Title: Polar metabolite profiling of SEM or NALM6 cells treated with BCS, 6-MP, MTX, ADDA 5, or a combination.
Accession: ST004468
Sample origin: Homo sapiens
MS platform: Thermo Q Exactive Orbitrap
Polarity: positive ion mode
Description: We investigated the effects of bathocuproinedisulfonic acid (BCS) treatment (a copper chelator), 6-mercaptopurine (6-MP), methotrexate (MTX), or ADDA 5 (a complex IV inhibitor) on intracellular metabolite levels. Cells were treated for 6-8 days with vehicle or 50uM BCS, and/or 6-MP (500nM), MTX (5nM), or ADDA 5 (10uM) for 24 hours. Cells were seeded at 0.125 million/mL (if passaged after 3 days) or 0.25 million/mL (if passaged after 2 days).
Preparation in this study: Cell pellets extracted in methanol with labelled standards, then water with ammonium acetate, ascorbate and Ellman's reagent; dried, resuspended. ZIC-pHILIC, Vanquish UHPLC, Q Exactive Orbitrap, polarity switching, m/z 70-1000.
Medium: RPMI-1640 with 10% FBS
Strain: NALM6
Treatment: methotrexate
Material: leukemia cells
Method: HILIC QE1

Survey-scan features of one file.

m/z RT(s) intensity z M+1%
286.139 689 5.1e4 - -
259.021 689 4.8e4 - -
124.082 691 1.0e6 - -
506.942 691 4.5e5 1 26
320.061 691 2.5e5 - -
523.971 691 1.8e5 - -
524.955 691 1.4e5 - -
528.940 691 1.0e5 - -
319.065 691 8.5e4 - -
245.040 691 6.2e4 - -
569.952 691 6.2e4 - -
614.128 691 6.1e4 - -
552.002 691 6.1e4 - -
168.029 691 5.8e4 - -
454.118 691 5.0e4 - -
163.097 691 4.9e4 - -
182.009 691 4.7e4 - -
563.948 691 3.7e4 - -
203.102 691 3.5e4 - -
547.971 693 8.2e5 1 26
506.957 693 3.6e5 - -
710.363 693 1.3e5 - -
621.317 693 1.2e5 - -
828.587 693 6.7e4 - -
263.123 693 5.9e4 - -
142.086 696 4.3e4 - -
828.088 698 1.7e5 - -
422.035 698 1.1e5 - -
709.647 698 9.2e4 - -
663.452 698 6.8e4 - -
337.076 698 6.1e4 - -
214.118 698 5.1e4 - -
91.724 698 3.9e4 - -
363.066 699 7.5e5 1 12
75.055 699 4.7e5 - -
417.969 699 2.6e5 - -
613.125 699 2.6e5 - -
709.790 699 2.1e5 - -
405.009 699 1.7e5 - -
828.421 699 1.1e5 - -
331.006 699 1.1e5 - -
439.938 699 1.0e5 - -
602.019 699 9.9e4 - -
415.008 699 9.3e4 - -
297.056 699 9.2e4 - -
396.076 699 8.3e4 - -
142.061 699 8.0e4 - -
325.043 699 6.9e4 - -
289.980 699 6.4e4 - -
292.981 699 6.4e4 - -
385.048 699 6.4e4 - -
343.147 699 6.2e4 - -
172.071 699 6.0e4 - -
198.185 699 5.9e4 - -
495.109 699 5.7e4 - -
428.022 699 4.1e4 - -
124.124 701 2.3e5 - -
125.092 701 1.8e5 - -
120.055 701 6.2e4 - -
502.243 701 5.2e4 - -
145.133 701 4.9e4 - -
362.082 702 3.3e5 1 20
310.008 702 7.2e4 - -
176.994 702 7.0e4 - -
315.067 702 5.9e4 - -
271.094 702 5.6e4 - -
132.076 702 5.0e4 - -
207.061 702 4.2e4 - -
218.066 702 4.1e4 - -
124.082 704 7.4e5 - -
709.934 704 2.7e5 - -
461.103 704 1.4e5 - -
322.992 704 1.3e5 - -
384.064 704 4.8e4 - -
484.253 704 4.6e4 - -
368.164 704 4.3e4 - -
354.336 704 4.2e4 - -
223.071 704 4.0e4 - -
361.039 706 3.1e5 - -
255.043 706 2.9e5 - -
208.045 706 2.4e5 - -
710.219 706 1.5e5 - -
383.021 706 1.4e5 - -
378.066 706 1.4e5 - -
621.443 706 9.6e4 - -
167.074 706 5.1e4 - -
152.056 706 4.8e4 - -
157.080 706 4.4e4 - -
348.055 706 4.1e4 - -
284.069 707 4.4e5 - -
199.107 707 1.6e5 - -
606.083 707 1.3e5 - -
206.055 707 6.1e4 - -
322.076 707 5.9e4 - -
320.000 707 5.2e4 - -
362.985 707 5.0e4 - -
113.034 707 5.0e4 - -
233.084 707 4.7e4 - -
302.247 707 4.1e4 - -
72.068 709 3.5e5 - -
124.071 709 7.7e4 - -
227.048 709 6.7e4 - -
149.064 709 6.1e4 - -
124.104 709 4.6e4 - -
180.029 709 4.0e4 - -
209.055 711 8.5e4 - -
179.027 711 5.5e4 - -
507.960 711 5.5e4 - -
319.076 711 5.2e4 - -
564.997 711 5.0e4 - -
471.269 711 5.0e4 - -
128.107 711 3.6e4 - -
125.084 712 7.7e5 - -
505.958 712 2.2e5 - -
241.027 712 1.5e5 - -
505.974 712 1.2e5 - -
546.987 712 1.1e5 - -
168.011 712 5.2e4 - -
485.219 712 5.2e4 - -
313.117 712 4.0e4 - -
124.095 714 1.9e5 - -
243.965 714 1.7e5 - -
384.076 714 1.0e5 - -
359.058 714 7.0e4 - -
248.076 714 5.5e4 - -
142.086 714 5.1e4 - -
507.108 715 7.7e4 - -
440.942 717 7.0e4 - -
158.117 717 5.2e4 - -
392.082 717 4.8e4 - -
517.996 717 3.8e4 - -
404.025 719 9.9e4 - -
827.920 719 9.9e4 - -
421.335 719 4.4e4 - -
206.044 719 4.3e4 - -
164.082 719 4.3e4 - -
166.086 719 4.0e4 - -
124.082 720 7.7e5 - -
155.092 720 3.1e5 - -
124.049 720 2.8e5 - -
407.042 720 2.2e5 - -
181.990 720 1.1e5 - -
360.055 720 1.1e5 - -
124.072 720 9.8e4 - -
680.478 720 6.9e4 - -
123.446 720 6.1e4 - -
286.097 720 5.5e4 - -
164.034 720 4.5e4 - -
520.104 722 1.0e5 - -
205.086 722 5.8e4 - -
368.164 722 5.2e4 - -
429.024 722 4.5e4 - -
130.086 722 3.8e4 - -
367.095 722 3.5e4 - -
402.087 724 2.1e5 - -
480.098 724 1.6e5 - -
710.077 724 1.5e5 - -
286.248 724 6.3e4 - -
306.093 725 5.0e5 - -
328.075 725 2.9e5 - -
386.162 725 2.1e5 - -
263.087 725 1.9e5 - -
640.044 725 1.7e5 - -
189.159 725 1.1e5 - -
305.141 725 9.2e4 - -
125.093 725 9.2e4 - -
407.985 725 9.0e4 - -
485.052 725 7.8e4 - -
463.070 725 7.6e4 - -
453.954 725 6.4e4 - -
189.196 725 6.2e4 - -
238.089 725 6.1e4 - -
186.039 725 6.1e4 - -
324.058 725 5.2e4 - -
182.044 725 5.0e4 - -
412.940 725 4.6e4 - -
242.175 725 4.3e4 - -
192.138 725 4.0e4 - -
502.242 725 3.7e4 - -
403.061 727 2.6e5 - -
126.093 727 1.7e5 - -
227.102 727 3.4e4 - -
370.167 728 1.7e5 - -
621.317 728 1.0e5 - -
84.064 728 4.6e4 - -
164.143 728 4.5e4 - -
308.167 728 4.0e4 - -
204.086 728 3.9e4 - -
99.068 728 3.8e4 - -
154.086 728 3.8e4 - -
428.384 730 1.2e5 - -
828.088 730 1.1e5 - -
425.043 730 9.5e4 - -
536.006 730 6.0e4 - -
456.231 730 5.9e4 - -
533.292 730 5.6e4 - -
98.096 730 4.1e4 - -
184.133 730 3.9e4 - -
424.101 732 1.1e5 - -
120.102 732 5.5e4 - -
493.093 732 5.4e4 - -
168.076 732 5.0e4 - -
278.121 732 4.5e4 - -
118.050 732 3.8e4 - -
73.076 733 6.1e4 - -
142.061 733 5.7e4 - -
302.247 733 4.9e4 - -
170.096 733 4.8e4 - -
259.088 733 3.9e4 - -
124.125 735 1.1e5 - -
124.051 735 1.0e5 - -
115.086 735 6.0e4 - -
188.128 735 6.0e4 - -
157.080 735 5.3e4 - -
203.066 735 3.7e4 - -
133.097 737 2.4e5 - -
162.961 737 1.1e5 - -
333.092 737 8.4e4 - -
406.058 737 8.4e4 - -
313.118 737 5.4e4 - -
124.069 737 4.0e4 - -
218.066 737 3.6e4 - -
378.968 737 3.4e4 - -
369.249 738 1.1e5 - -
238.089 738 5.1e4 - -
72.044 738 4.5e4 - -
223.071 738 3.4e4 - -
191.045 738 3.2e4 - -
156.990 740 1.3e5 - -
381.171 740 5.9e4 - -
403.118 740 5.5e4 - -
207.076 740 3.5e4 - -
183.040 740 3.4e4 - -
254.107 741 1.5e5 - -
198.017 741 8.5e4 - -
158.986 741 6.7e4 - -
212.164 741 5.9e4 - -
89.034 741 5.9e4 - -
387.165 741 5.6e4 - -
350.157 741 5.4e4 - -
144.076 741 4.7e4 - -
128.107 741 4.7e4 - -
254.120 741 4.4e4 - -
181.014 741 4.0e4 - -
132.077 741 3.7e4 - -
182.081 741 3.2e4 - -
334.076 743 7.8e4 - -
621.442 743 7.1e4 - -
73.076 743 5.1e4 - -
185.111 745 1.7e5 - -
139.988 745 7.8e4 - -
438.098 745 6.1e4 - -
170.081 745 5.4e4 - -
168.069 745 5.0e4 - -
198.185 745 4.4e4 - -
91.724 745 3.4e4 - -
330.336 746 5.2e4 - -
381.085 746 4.5e4 - -
286.139 746 4.0e4 - -
137.034 746 3.7e4 - -
166.013 746 3.5e4 - -
194.092 748 4.0e4 - -
167.034 748 4.0e4 - -
154.080 748 3.9e4 - -
140.045 750 4.8e4 - -
371.171 750 4.0e4 - -
385.037 751 6.4e5 1 18
380.082 751 3.2e5 - -
408.113 751 3.1e5 1 17
345.045 751 2.0e5 1 20
401.011 751 1.9e5 - -
204.050 751 7.2e4 - -
358.076 751 6.8e4 - -
317.050 751 6.7e4 - -
168.029 751 6.4e4 - -
419.113 751 5.3e4 - -
339.055 751 5.0e4 - -
191.164 751 4.9e4 - -
171.028 751 4.2e4 - -
399.346 751 4.1e4 - -
404.025 751 4.1e4 - -
124.082 753 8.8e5 - -
126.093 753 1.7e5 - -
563.977 753 1.3e5 - -
386.071 753 1.1e5 - -
503.230 753 1.0e5 - -
586.993 753 8.8e4 - -
407.019 753 5.7e4 - -
178.061 753 5.0e4 - -
147.080 753 4.9e4 - -
709.646 753 4.9e4 - -
162.066 753 4.8e4 - -
521.197 753 4.7e4 - -
182.009 753 3.4e4 - -
209.055 753 3.3e4 - -
457.289 753 3.2e4 - -
407.042 753 3.2e4 - -
190.061 753 3.1e4 - -
523.997 755 8.9e5 1 13
75.055 755 4.4e5 - -
124.094 755 2.4e5 - -
124.078 755 2.1e5 - -
545.964 755 1.1e5 - -
124.097 755 9.2e4 - -
709.789 755 9.0e4 - -
97.039 755 7.2e4 - -
124.103 755 6.0e4 - -
214.118 755 5.3e4 - -
226.159 755 5.2e4 - -
139.074 755 5.0e4 - -
331.208 755 4.9e4 - -
497.096 755 4.4e4 - -
456.231 755 4.1e4 - -
448.362 755 4.0e4 - -
828.421 755 4.0e4 - -
194.084 755 3.9e4 - -
124.063 755 3.8e4 - -
347.071 756 2.5e5 - -
152.056 756 1.2e5 - -
230.113 756 7.1e4 - -
140.070 756 5.5e4 - -
444.031 758 6.4e4 - -
200.128 758 4.1e4 - -
439.044 759 1.4e5 - -
545.979 759 1.0e5 - -
710.362 759 6.6e4 - -
369.053 759 5.6e4 - -
405.009 759 5.3e4 - -
180.096 759 4.5e4 - -
598.066 759 3.4e4 - -
152.107 759 3.3e4 - -
371.021 761 8.1e4 - -
327.008 761 4.6e4 - -
124.110 763 3.7e4 - -
170.092 763 3.4e4 - -
366.066 764 1.3e5 - -
180.029 764 5.2e4 - -
186.039 764 4.5e4 - -
156.102 764 3.6e4 - -
147.040 766 5.5e4 - -
137.059 766 4.2e4 - -
123.079 768 1.3e5 - -
436.222 768 9.8e4 - -
123.446 768 5.7e4 - -
100.076 768 5.0e4 - -
307.267 768 4.7e4 - -
124.733 768 4.6e4 - -
163.098 768 4.4e4 - -
110.060 768 3.9e4 - -
124.050 769 2.5e5 - -
124.095 769 1.1e5 - -
207.076 769 3.5e4 - -
124.112 769 3.4e4 - -
144.102 771 7.3e4 - -
109.063 771 4.7e4 - -
163.133 771 4.5e4 - -
136.050 771 4.2e4 - -
182.190 771 3.9e4 - -
124.082 773 8.9e5 - -
302.247 773 5.9e4 - -
471.269 773 5.1e4 - -
376.005 773 5.0e4 - -
197.001 773 4.7e4 - -
273.167 773 4.7e4 - -
416.001 773 4.6e4 - -
198.185 773 4.2e4 - -
114.111 773 4.0e4 - -
227.102 773 3.9e4 - -
271.095 773 3.9e4 - -
121.028 773 3.3e4 - -
180.102 773 3.3e4 - -
161.128 774 7.6e4 - -
163.058 774 5.1e4 - -
160.097 774 5.0e4 - -
170.044 774 5.0e4 - -
181.090 774 4.1e4 - -
165.113 774 3.3e4 - -
142.061 776 4.7e4 - -
192.138 776 4.1e4 - -
144.982 777 2.4e5 - -
410.373 777 1.2e5 - -
150.018 777 6.0e4 - -
710.076 777 5.9e4 - -
123.091 777 5.8e4 - -
279.101 777 5.6e4 - -
381.049 777 5.5e4 - -
663.451 777 5.3e4 - -
191.139 777 4.5e4 - -
154.044 777 4.3e4 - -
125.037 777 4.1e4 - -
254.121 777 3.9e4 - -
259.140 777 3.4e4 - -
533.292 777 3.3e4 - -
473.264 777 3.3e4 - -
144.927 779 4.1e4 - -
329.005 779 3.8e4 - -
180.096 779 3.1e4 - -
182.092 781 3.3e4 - -
234.982 782 6.5e4 - -
223.071 782 4.3e4 - -
